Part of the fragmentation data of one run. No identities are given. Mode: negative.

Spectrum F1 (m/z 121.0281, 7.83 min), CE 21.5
121.0281:100 70.0816:18 70.0773:16 87.9423:4

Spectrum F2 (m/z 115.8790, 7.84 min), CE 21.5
99.9243:100 115.8777:7

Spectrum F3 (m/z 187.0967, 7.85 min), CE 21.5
187.0970:100 125.0960:65 113.9249:28 99.9240:14 98.9376:12 159.8922:11 142.8964:9 143.8978:8 142.9280:7 115.9193:7 51.8947:7 111.0123:6 53.9072:6 73.0320:5

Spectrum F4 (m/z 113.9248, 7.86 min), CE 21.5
113.9248:100 68.9942:27 69.9976:23 97.9299:12

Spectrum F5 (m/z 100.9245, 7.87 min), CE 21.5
100.9321:100 100.9245:41 99.9243:38 100.9007:1 100.9590:1 100.9664:1

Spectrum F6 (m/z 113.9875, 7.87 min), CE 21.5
68.9942:100 69.9976:98 97.9298:45 113.9875:18 73.9957:4 57.9964:4 110.1446:4

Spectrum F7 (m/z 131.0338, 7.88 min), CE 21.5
113.9248:100 99.9243:46 87.0437:17 85.0536:6 85.0636:6

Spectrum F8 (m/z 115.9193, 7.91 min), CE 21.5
115.9193:100 99.9243:11

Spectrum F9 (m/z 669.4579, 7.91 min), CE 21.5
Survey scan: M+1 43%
669.4587:100 499.3639:17 431.2300:10 187.0960:7 243.1217:4 125.0955:4 261.1341:4 136.1091:3 69.9606:3

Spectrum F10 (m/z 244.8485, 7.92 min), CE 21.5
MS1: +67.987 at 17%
200.8582:100 99.9244:19 180.9883:13 156.9652:6 108.1268:6 233.9834:6

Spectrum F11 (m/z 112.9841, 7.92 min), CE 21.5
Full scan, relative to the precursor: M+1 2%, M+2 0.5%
68.9942:100 112.9842:10

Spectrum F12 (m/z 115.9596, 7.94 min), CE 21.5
99.9243:100 115.9616:7

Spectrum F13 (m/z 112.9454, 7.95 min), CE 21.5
68.9942:100

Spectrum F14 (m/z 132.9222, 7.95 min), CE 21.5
115.9193:100 132.9221:20 100.9321:7 116.9195:5

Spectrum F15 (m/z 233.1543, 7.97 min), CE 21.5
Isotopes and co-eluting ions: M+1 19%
233.1543:100 71.0675:8 71.0714:5 188.9402:2 60.9967:2

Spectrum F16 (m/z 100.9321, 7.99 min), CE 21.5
100.9321:100 83.9290:1

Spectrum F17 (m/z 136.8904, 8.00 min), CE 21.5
136.8905:100 93.0329:8 93.0444:4 64.9696:2

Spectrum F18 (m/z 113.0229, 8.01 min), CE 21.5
68.9942:100

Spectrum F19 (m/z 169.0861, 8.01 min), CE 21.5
125.0957:100 169.0862:32 71.0485:8 125.0594:6

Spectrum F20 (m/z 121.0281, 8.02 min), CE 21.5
121.0281:100 70.0810:16 70.0765:16 68.8872:3

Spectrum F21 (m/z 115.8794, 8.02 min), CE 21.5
99.9243:100 71.0678:8 71.0717:5 115.8829:5

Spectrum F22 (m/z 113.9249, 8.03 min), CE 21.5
113.9248:100 68.9942:35 69.9976:33 97.9299:10 63.9133:1 106.9284:1

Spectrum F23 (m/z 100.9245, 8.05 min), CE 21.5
100.9245:100 70.7800:5

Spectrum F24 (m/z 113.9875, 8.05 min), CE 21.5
68.9942:100 69.9975:78 97.9299:20 113.9876:17

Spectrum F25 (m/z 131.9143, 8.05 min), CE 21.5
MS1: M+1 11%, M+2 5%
115.9193:100 99.9243:13 100.9322:4

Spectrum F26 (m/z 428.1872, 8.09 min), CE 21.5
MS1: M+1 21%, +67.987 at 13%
383.1898:100 99.9244:57 144.9220:52 115.9193:40 100.9322:15 195.8319:7

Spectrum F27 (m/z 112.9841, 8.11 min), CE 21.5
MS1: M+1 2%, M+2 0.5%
68.9942:100 112.9841:10

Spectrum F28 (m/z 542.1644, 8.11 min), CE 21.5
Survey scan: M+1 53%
200.8584:100 99.9242:91 199.8502:81 69.9508:80 383.1903:52 483.1155:17 156.9588:12 158.9734:10 81.9477:9 205.1451:9 226.1450:8 382.2426:8

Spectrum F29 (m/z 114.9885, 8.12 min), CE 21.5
99.9242:100 68.9942:14 97.9297:9

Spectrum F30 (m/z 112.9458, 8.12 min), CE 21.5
68.9942:100

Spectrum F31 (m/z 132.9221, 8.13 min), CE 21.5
115.9193:100 132.9221:21 100.9321:9 116.9195:4

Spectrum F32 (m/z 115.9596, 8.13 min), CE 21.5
99.9243:100 70.2088:18

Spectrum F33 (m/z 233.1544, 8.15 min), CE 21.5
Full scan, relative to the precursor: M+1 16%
233.1544:100 188.9410:3 60.9078:2 72.0260:2

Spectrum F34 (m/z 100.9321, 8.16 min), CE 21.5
100.9321:100 99.9243:32 100.9246:29 100.9668:1 100.8997:1

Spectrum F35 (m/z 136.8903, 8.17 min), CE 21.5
136.8904:100 93.0330:6 93.0441:2 90.8649:1 62.9135:1

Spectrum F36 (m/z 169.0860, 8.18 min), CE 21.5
125.0957:100 169.0857:36 70.8018:26 70.7973:10 70.7955:7 134.1876:7 142.5492:6 71.2707:6 54.8014:6

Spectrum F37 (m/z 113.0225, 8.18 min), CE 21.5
68.9942:100

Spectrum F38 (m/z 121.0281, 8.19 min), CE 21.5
121.0281:100 70.7434:16 70.7476:8 115.3834:3 83.9987:3 80.7226:3

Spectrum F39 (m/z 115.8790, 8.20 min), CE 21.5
99.9243:100 70.8916:12 115.8792:7

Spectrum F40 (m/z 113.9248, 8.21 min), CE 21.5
113.9248:100 68.9942:28 69.9976:25 97.9298:10

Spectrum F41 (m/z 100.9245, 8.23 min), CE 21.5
100.9245:100 71.0107:4

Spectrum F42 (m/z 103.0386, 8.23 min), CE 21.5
57.0330:100 100.9244:51 103.0388:37 99.9243:32 58.9016:13

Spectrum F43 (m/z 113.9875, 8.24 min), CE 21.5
68.9942:100 69.9975:85 97.9298:35 113.9876:18

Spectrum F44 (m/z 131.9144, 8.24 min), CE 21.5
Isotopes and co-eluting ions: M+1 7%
115.9193:100 99.9243:12 100.9320:5

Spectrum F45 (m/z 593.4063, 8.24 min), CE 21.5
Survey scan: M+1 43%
69.4784:100 97.2676:9 288.5485:8 63.0039:7 83.1326:7 78.6874:6

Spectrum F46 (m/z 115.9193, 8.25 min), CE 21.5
115.9193:100 99.9243:10

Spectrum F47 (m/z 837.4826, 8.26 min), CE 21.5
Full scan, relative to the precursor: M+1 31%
837.4819:100 71.0680:8 93.0561:6 71.0716:6 752.3414:3 731.6105:3 514.2066:3 71.0622:3 482.1378:3 408.4031:3 93.0511:2

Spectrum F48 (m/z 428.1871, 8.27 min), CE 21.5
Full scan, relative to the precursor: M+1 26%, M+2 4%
383.1895:100 99.9243:71 144.9223:44 115.9193:39 100.9322:18

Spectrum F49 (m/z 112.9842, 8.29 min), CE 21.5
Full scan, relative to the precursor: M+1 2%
68.9942:100 112.9842:10

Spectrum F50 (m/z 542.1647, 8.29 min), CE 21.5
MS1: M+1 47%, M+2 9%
99.9243:100 200.8583:81 199.8498:55 383.1885:55 483.1128:12 336.9310:10 82.0370:10 116.9272:10 298.8414:9 103.1040:9

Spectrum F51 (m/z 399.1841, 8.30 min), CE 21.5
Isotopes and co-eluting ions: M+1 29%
399.1851:100 367.1941:25 227.8754:12 115.9195:12 51.9352:11 111.8795:11

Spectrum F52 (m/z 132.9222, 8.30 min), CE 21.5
115.9193:100 132.9221:20 100.9321:9 116.9196:4

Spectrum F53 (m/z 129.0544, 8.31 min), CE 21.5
99.9242:100 71.0643:86 71.0722:70 71.0690:66 107.0986:32 129.0542:31

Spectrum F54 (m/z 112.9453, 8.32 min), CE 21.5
68.9942:100

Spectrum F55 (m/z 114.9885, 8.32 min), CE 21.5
99.9243:100 68.9943:11 97.9297:10

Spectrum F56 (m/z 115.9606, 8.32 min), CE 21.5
99.9243:100 115.9566:7 71.0686:6

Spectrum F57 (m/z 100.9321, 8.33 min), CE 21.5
100.9321:100 99.9243:28 100.9246:24 100.9022:1 100.9651:1 100.8960:1

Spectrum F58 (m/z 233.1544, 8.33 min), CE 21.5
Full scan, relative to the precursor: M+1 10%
233.1542:100 166.8657:2 188.9423:2 144.9487:2 115.8780:2

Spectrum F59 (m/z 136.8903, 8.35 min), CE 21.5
136.8905:100 93.0329:7 54.9162:1

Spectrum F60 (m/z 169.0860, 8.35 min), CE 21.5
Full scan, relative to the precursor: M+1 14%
125.0958:100 169.0858:29 70.9265:28 70.9223:12 71.0486:11 153.8208:7 148.9233:6

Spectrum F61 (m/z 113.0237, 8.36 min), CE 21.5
68.9942:100

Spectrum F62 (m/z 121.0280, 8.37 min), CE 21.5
121.0281:100 91.0253:3 52.9237:3

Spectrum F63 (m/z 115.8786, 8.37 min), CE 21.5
99.9243:100 70.6905:18 115.8772:6

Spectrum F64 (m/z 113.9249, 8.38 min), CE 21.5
113.9248:100 68.9942:33 69.9975:29 97.9296:10

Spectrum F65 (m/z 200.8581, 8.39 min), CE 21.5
200.8582:100 99.9242:8

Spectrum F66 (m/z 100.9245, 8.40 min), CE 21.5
100.9321:100 99.9243:38 100.9245:38 100.9021:1 100.9663:1

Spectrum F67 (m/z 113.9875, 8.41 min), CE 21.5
68.9942:100 69.9976:93 97.9298:39 113.9874:17

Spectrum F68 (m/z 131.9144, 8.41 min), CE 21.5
115.9193:100 99.9242:11 100.9319:7 71.0113:5

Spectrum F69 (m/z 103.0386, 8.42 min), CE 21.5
57.0331:100 100.9245:63 103.0386:34 99.9242:26 59.0487:24

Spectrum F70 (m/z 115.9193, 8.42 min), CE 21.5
115.9193:100 99.9243:11

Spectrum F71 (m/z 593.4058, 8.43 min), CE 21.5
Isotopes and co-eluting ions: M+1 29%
71.0709:100 71.0673:75 71.0742:63 51.9737:52 130.9481:48 193.9948:48 420.2164:47 239.1424:44 196.8886:43 101.9092:43 55.0553:41

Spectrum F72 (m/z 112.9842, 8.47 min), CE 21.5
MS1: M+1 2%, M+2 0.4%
68.9942:100 112.9842:9

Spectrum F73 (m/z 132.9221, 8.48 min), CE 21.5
115.9193:100 132.9221:21 100.9322:7 116.9196:4

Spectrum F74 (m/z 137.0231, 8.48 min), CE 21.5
93.0328:100 137.0231:91 51.9092:16

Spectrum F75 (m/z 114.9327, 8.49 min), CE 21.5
114.9327:100 99.9243:82 68.9942:15 97.9300:10

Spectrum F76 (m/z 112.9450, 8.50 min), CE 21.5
68.9942:100

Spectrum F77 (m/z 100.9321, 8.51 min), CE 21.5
100.9321:100 99.9243:37 100.9245:37 100.9624:1 100.8985:1

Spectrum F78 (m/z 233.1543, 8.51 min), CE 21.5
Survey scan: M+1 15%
233.1543:100 71.0698:5 71.0659:4 71.0644:3 188.9419:3 92.0621:2 158.1750:2

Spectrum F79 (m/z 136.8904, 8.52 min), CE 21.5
136.8904:100 93.0330:9 93.0439:3 129.1505:2

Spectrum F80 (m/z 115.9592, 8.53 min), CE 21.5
99.9243:100 115.9617:5

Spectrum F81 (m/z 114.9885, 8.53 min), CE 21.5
99.9243:100 68.9942:16 97.9297:11 71.0684:6 71.0639:4

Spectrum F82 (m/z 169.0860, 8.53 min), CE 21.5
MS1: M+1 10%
125.0958:100 70.2712:53 169.0860:22 69.0331:8 161.5109:7 92.6821:6 94.6883:6 100.7215:6 50.1592:6 69.4425:6 58.1947:6

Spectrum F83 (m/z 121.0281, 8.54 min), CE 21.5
121.0281:100 70.6882:10 70.6924:7 78.4576:3 68.5828:3 55.8762:3 89.6140:3 58.4511:3 53.4491:2

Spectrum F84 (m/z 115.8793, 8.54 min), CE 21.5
99.9243:100 71.0679:8 115.8788:6

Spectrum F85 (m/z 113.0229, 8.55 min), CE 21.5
68.9942:100

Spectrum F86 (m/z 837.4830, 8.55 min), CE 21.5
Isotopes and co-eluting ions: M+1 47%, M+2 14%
837.4828:100 71.0690:6 93.0562:4 71.0722:3 71.0643:3 93.0512:2 335.0302:2

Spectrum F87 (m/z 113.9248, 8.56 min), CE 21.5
113.9248:100 68.9942:33 69.9976:30 97.9299:7 62.9818:1 89.9507:1 52.9122:1

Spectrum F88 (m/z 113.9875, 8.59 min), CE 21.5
68.9942:100 69.9976:88 97.9298:33 113.9874:17

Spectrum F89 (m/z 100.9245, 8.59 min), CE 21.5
100.9321:100 100.9245:38 99.9243:36 100.8980:1

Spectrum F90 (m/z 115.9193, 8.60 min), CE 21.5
115.9193:100 99.9242:10

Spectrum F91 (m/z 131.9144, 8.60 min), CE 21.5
115.9193:100 99.9243:11 100.9321:6 70.6892:4

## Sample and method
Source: Solanum lycopersicum
Acquired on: Thermo Q Exactive Plus Orbitrap
Extract: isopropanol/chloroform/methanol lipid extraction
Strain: Moneymaker
Material: roots
Treatment: control (no waterlogging)
Method: C30 reversed phase, negative mode
Dataset: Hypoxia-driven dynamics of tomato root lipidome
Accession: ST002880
